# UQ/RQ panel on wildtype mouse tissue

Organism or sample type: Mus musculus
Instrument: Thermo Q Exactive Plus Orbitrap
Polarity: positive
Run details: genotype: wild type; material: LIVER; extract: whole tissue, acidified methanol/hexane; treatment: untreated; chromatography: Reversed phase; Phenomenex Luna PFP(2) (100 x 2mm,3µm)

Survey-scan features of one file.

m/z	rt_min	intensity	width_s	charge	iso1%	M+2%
879.624	8.95	3.7e4	3	-	-	-
923.747	8.98	5.5e4	2	-	-	-
887.699	8.98	3.6e4	2	-	-	-
879.651	9.03	3.5e4	1	-	-	-
863.656	9.07	3.5e4	14	-	-	-
857.663	9.08	3.7e4	38	-	-	-
916.686	9.09	3.6e4	2	-	-	-
940.743	9.09	4.0e4	25	-	-	-
941.721	9.09	3.6e4	17	-	-	-
886.702	9.10	4.3e4	12	-	-	-
855.639	9.16	3.5e4	11	-	-	-
925.696	9.19	4.5e4	10	-	-	-
924.764	9.19	3.7e4	10	-	-	-
879.624	9.22	3.5e4	1	-	-	-
906.662	9.24	4.2e4	149	-	-	-
871.730	9.25	3.8e4	2	-	-	-
879.625	9.26	3.5e4	3	-	-	-
886.702	9.35	4.4e4	9	-	-	-
914.726	9.35	4.2e4	14	-	-	-
925.693	9.36	4.1e4	3	-	-	-
925.692	9.40	4.0e4	1	-	-	-
925.694	9.42	4.0e4	1	-	-	-
925.699	9.47	4.3e4	5	-	-	-
886.703	9.53	4.7e4	15	-	-	-
914.725	9.53	4.6e4	11	-	-	-
887.692	9.53	4.5e4	29	-	-	-
916.692	9.53	3.8e4	52	-	-	-
879.624	9.53	3.8e4	1	-	-	-
871.736	9.54	4.2e4	17	-	-	-
925.723	9.56	3.7e4	2	1	60	-
925.699	9.57	4.2e4	4	-	-	-
871.736	9.60	4.6e4	10	-	-	-
924.762	9.60	4.2e4	13	-	-	-
916.690	9.60	3.7e4	10	-	-	-
932.684	9.60	3.6e4	27	-	-	-
940.743	9.60	3.5e4	28	-	-	-
898.757	9.63	5.4e4	76	-	-	-
925.699	9.65	4.0e4	5	-	-	-
923.759	9.67	8.0e4	32	1	46	-
887.688	9.67	3.8e4	3	-	-	-
615.575	9.69	6.9e4	47	-	-	-
898.761	9.69	4.8e4	3	-	-	-
914.737	9.69	3.8e4	1	-	-	-
887.697	9.69	3.8e4	1	-	-	-
760.481	9.70	8.9e4	2	1	42	-
831.404	9.71	4.6e4	4	1	53	-
788.516	9.71	2.9e5	7	1	50	-
833.426	9.71	6.3e4	1	1	47	-
795.426	9.71	1.4e5	3	1	65	-
771.418	9.71	3.5e4	3	-	-	-
944.352	9.72	5.3e4	2	1	63	26
632.774	9.72	4.5e4	2	1	55	-
970.371	9.73	9.1e4	3	1	61	23
794.423	9.74	5.8e4	4	-	-	-
951.412	9.74	5.1e4	3	1	67	-
960.340	9.74	4.6e4	3	1	67	-
833.416	9.75	4.5e4	3	-	-	-
797.421	9.75	3.6e4	1	1	70	-
777.528	9.75	6.5e4	6	-	-	-
780.476	9.75	3.8e4	2	2	81	-
821.943	9.75	6.4e4	3	-	-	-
884.438	9.75	5.8e4	2	1	82	-
738.509	9.75	1.5e6	7	1	46	-
821.443	9.75	6.0e5	3	1	64	26
867.446	9.75	7.8e4	4	1	51	-
921.364	9.75	4.1e4	3	1	73	-
834.433	9.75	3.9e4	3	-	-	-
762.508	9.76	2.7e5	6	1	50	-
776.525	9.76	1.5e5	6	-	-	-
750.509	9.76	1.0e5	6	1	46	-
849.472	9.76	5.4e4	4	-	-	-
884.430	9.76	4.8e4	3	-	-	-
819.434	9.76	4.4e4	2	2	70	-
846.456	9.76	4.2e4	4	-	-	-
779.976	9.76	3.9e4	3	1	77	-
883.422	9.76	3.8e4	2	-	-	-
820.443	9.76	4.3e5	3	-	-	-
814.539	9.76	5.4e4	6	-	-	-
810.601	9.76	4.1e4	5	-	-	-
838.935	9.76	4.1e4	4	2	138	-
808.433	9.76	3.5e4	2	-	-	-
715.511	9.76	3.1e5	7	-	-	-
792.982	9.76	1.5e5	3	2	91	-
820.941	9.76	5.7e4	3	-	-	-
860.426	9.76	1.2e5	7	-	-	-
847.452	9.76	4.1e4	2	-	-	-
840.432	9.77	4.9e4	4	1	70	-
726.511	9.77	3.6e4	5	-	-	-
772.536	9.77	3.5e4	4	-	-	-
804.476	9.77	3.5e4	2	-	-	-
916.461	9.77	5.6e4	4	1	48	-
714.508	9.77	6.7e5	8	-	-	-
752.524	9.77	1.2e5	7	1	47	-
848.467	9.77	8.5e4	4	-	-	-
716.515	9.77	7.8e4	7	1	21	-
765.236	9.77	4.6e4	6	-	-	-
765.296	9.77	3.5e4	1	-	-	-
783.494	9.78	1.2e5	3	2	106	-
865.454	9.78	6.6e4	5	-	-	-
861.436	9.78	5.1e4	6	-	-	-
624.506	9.78	3.8e5	16	-	-	-
759.427	9.78	1.2e5	4	1	41	-
722.513	9.78	8.3e4	16	-	-	-
804.487	9.78	3.5e4	1	-	-	-
764.523	9.78	1.4e7	32	1	48	-
764.233	9.78	8.7e4	16	-	-	-
764.293	9.78	7.6e4	16	-	-	-
605.550	9.78	3.8e4	11	1	44	-
859.423	9.79	2.1e5	7	-	-	-
764.814	9.79	9.0e4	17	-	-	-
819.446	9.79	6.7e4	15	-	-	-
791.979	9.79	1.0e5	13	-	-	-
623.503	9.79	8.5e5	16	-	-	-
764.748	9.79	8.9e4	16	1	44	-
764.897	9.79	3.9e4	3	-	-	-
838.433	9.80	6.4e4	11	-	-	-
765.817	9.80	4.2e4	17	-	-	-
857.418	9.80	3.3e5	9	1	56	-
828.391	9.80	3.7e4	1	-	-	-
723.512	9.80	3.5e4	16	-	-	-
949.302	9.81	3.8e4	5	-	-	-
950.304	9.81	3.7e4	4	-	-	-
947.310	9.81	4.5e4	7	1	95	-
985.279	9.82	3.7e4	5	-	-	-
793.539	9.83	3.6e4	2	-	-	-
946.310	9.83	5.9e4	7	-	-	-
854.418	9.83	7.1e5	8	-	-	-
830.414	9.83	4.5e4	9	-	-	-
852.415	9.84	5.5e4	9	-	-	-
878.397	9.84	4.8e4	13	-	-	-
855.421	9.84	3.8e5	8	-	-	-
880.429	9.84	9.4e4	10	-	-	-
982.289	9.84	4.8e4	6	1	90	84
856.418	9.84	3.8e5	8	-	-	-
944.313	9.85	5.1e4	7	1	59	-
980.282	9.85	4.9e4	6	-	-	-
853.424	9.85	3.7e4	9	-	-	-
881.422	9.85	5.1e4	10	-	-	-
882.425	9.86	4.8e4	11	-	-	-
876.401	9.86	6.4e4	12	1	52	-
765.235	9.87	3.6e4	3	-	-	-
650.518	9.87	3.8e4	2	-	-	-
775.395	9.87	3.6e4	9	1	47	-
864.444	9.90	1.1e5	15	-	-	-
804.491	9.91	4.0e4	10	2	72	-
818.441	9.92	1.1e5	15	-	-	-
786.504	10.02	2.0e6	5	1	47	15
866.446	10.02	8.5e4	3	-	-	-
881.522	10.02	6.4e4	3	-	-	-
868.445	10.02	3.7e4	3	-	-	-
736.492	10.02	3.5e4	4	1	52	-
954.421	10.03	3.5e4	3	1	58	32
808.485	10.03	7.5e5	3	1	49	15
876.469	10.03	1.6e5	2	1	53	-
784.485	10.03	1.1e5	3	1	44	-
944.464	10.03	9.4e4	2	1	54	16
886.426	10.03	6.7e4	6	-	-	-
902.480	10.03	3.8e4	2	-	-	-
812.519	10.03	4.7e5	5	1	50	16
762.505	10.03	2.8e5	47	1	46	-
834.501	10.03	1.7e5	3	1	57	16
867.445	10.03	4.6e4	3	-	-	-
903.494	10.03	4.1e4	2	1	41	-
824.460	10.06	1.2e5	2	1	49	24
850.476	10.06	3.9e4	3	1	45	-
802.476	10.07	3.3e5	3	1	50	23
828.493	10.07	8.3e4	3	1	48	-
778.470	10.07	4.9e4	3	1	48	26
876.572	10.07	3.9e4	2	-	-	-
855.413	10.11	3.8e4	10	-	-	-
764.293	10.12	4.5e4	8	-	-	-
764.232	10.12	5.8e4	24	1	54	-
650.522	10.16	6.1e4	30	-	-	-
859.534	10.16	3.8e4	16	-	-	-
792.545	10.17	4.0e5	46	-	-	-
790.538	10.17	2.8e6	46	-	-	-
649.518	10.18	1.3e5	31	-	-	-
791.541	10.19	1.4e6	45	-	-	-
764.293	10.21	4.2e4	6	-	-	-
859.554	10.27	3.8e4	1	1	29	-
728.527	10.31	3.5e4	32	-	-	-
600.508	10.34	9.6e4	43	-	-	-
778.462	10.35	3.5e4	14	-	-	-
740.523	10.37	4.5e6	46	1	46	-
885.558	10.38	3.8e4	46	1	49	-
691.510	10.42	6.1e4	40	-	-	-
840.439	10.48	3.8e4	45	1	56	-
690.507	10.50	1.3e5	41	-	-	-
816.561	10.65	3.7e4	35	-	-	-
822.453	10.92	1.4e5	8	-	-	-
820.445	10.92	8.6e4	9	1	74	-
796.439	10.92	8.2e4	7	-	-	-
798.442	10.92	5.9e4	10	1	51	-
824.457	10.92	7.8e4	12	1	47	-
772.438	10.93	5.0e4	6	-	-	-
823.456	10.95	1.0e5	10	-	-	-
797.441	10.95	6.8e4	10	-	-	-
773.438	10.96	4.5e4	10	-	-	-
